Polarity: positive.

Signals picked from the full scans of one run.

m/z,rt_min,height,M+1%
785.464,16.94,3.0e2,51
853.407,16.95,3.8e2,48
792.565,16.95,3.5e2,-
585.446,16.96,5.1e3,46
567.441,16.96,5.5e2,45
790.548,16.96,3.2e2,55
335.256,16.99,5.8e2,-
307.224,16.99,5.6e2,24
338.338,17.01,1.1e3,30
738.484,17.02,2.5e2,46
606.285,17.07,2.6e2,-
614.487,17.12,4.4e2,-
557.602,17.16,4.5e2,49
575.615,17.16,3.2e2,39
101.068,17.17,6.6e2,12
959.578,17.17,2.3e2,54
613.484,17.18,9.7e2,-
954.619,17.18,7.7e2,55
147.931,17.30,3.6e2,4
587.467,17.44,1.1e3,41
766.549,17.44,1.1e3,51
771.509,17.44,2.1e2,-
797.525,17.48,2.7e2,52
613.482,17.49,2.9e3,46
792.565,17.49,1.4e3,56
883.443,17.49,2.6e2,51
595.475,17.49,2.2e2,46
335.256,17.50,5.3e2,30
881.437,17.50,2.3e2,65
102.127,17.59,4.4e2,14
677.376,17.61,2.4e2,43
677.371,17.61,2.3e2,46
429.373,17.72,2.3e2,44
960.573,17.80,3.1e3,62
754.546,17.80,1.5e3,24
570.510,17.80,4.4e2,-
867.442,17.80,2.9e2,-
732.563,17.81,1.0e3,46
976.550,17.81,9.6e2,-
781.557,17.81,8.5e2,55
758.568,17.81,5.3e2,-
114.959,17.81,4.2e2,-
613.484,17.81,4.2e2,44
954.614,17.81,4.0e2,-
873.437,17.81,3.1e2,58
143.955,17.82,1.2e3,-
959.573,17.82,1.2e3,-
100.507,17.82,1.1e3,-
250.861,17.82,8.4e2,-
291.887,17.82,8.4e2,-
497.248,17.82,7.7e2,61
111.018,17.82,6.9e2,-
293.884,17.82,6.6e2,-
252.857,17.82,6.6e2,-
139.987,17.82,6.4e2,-
498.249,17.82,5.8e2,55
101.966,17.82,5.8e2,-
186.981,17.82,5.8e2,18
975.542,17.82,5.6e2,-
142.991,17.82,4.4e2,-
659.365,17.82,4.2e2,41
1039.517,17.82,4.1e2,-
112.017,17.82,3.4e2,-
141.986,17.82,3.2e2,-
1041.515,17.82,2.8e2,-
394.738,17.82,2.8e2,-
101.508,17.82,2.8e2,-
295.882,17.82,2.6e2,-
100.962,17.82,2.3e2,-
101.011,17.82,2.2e2,-
370.797,17.82,2.2e2,-
103.962,17.82,2.1e2,-
184.983,17.83,9.9e2,-
145.954,17.83,7.5e2,-
138.978,17.83,5.5e2,-
117.961,17.83,5.4e2,16
133.978,17.83,2.3e2,-
115.960,17.83,7.8e2,-
144.979,17.83,2.9e2,-
182.963,17.84,4.9e2,21
154.968,17.84,4.4e2,-
125.966,17.85,2.8e2,-
137.966,17.85,2.7e2,-
133.932,17.87,3.2e2,-
172.959,17.88,2.7e2,-
174.957,17.88,2.6e2,-
140.953,17.89,4.4e2,-
131.933,17.89,2.7e2,-
182.973,17.94,3.2e2,-
114.964,17.97,2.1e2,-
258.882,17.99,2.3e2,-
113.959,18.00,9.4e2,-
246.861,18.03,5.0e2,13
158.961,18.05,4.9e2,-
287.888,18.05,3.6e2,-
186.960,18.27,2.4e2,-
186.968,18.54,2.3e2,-
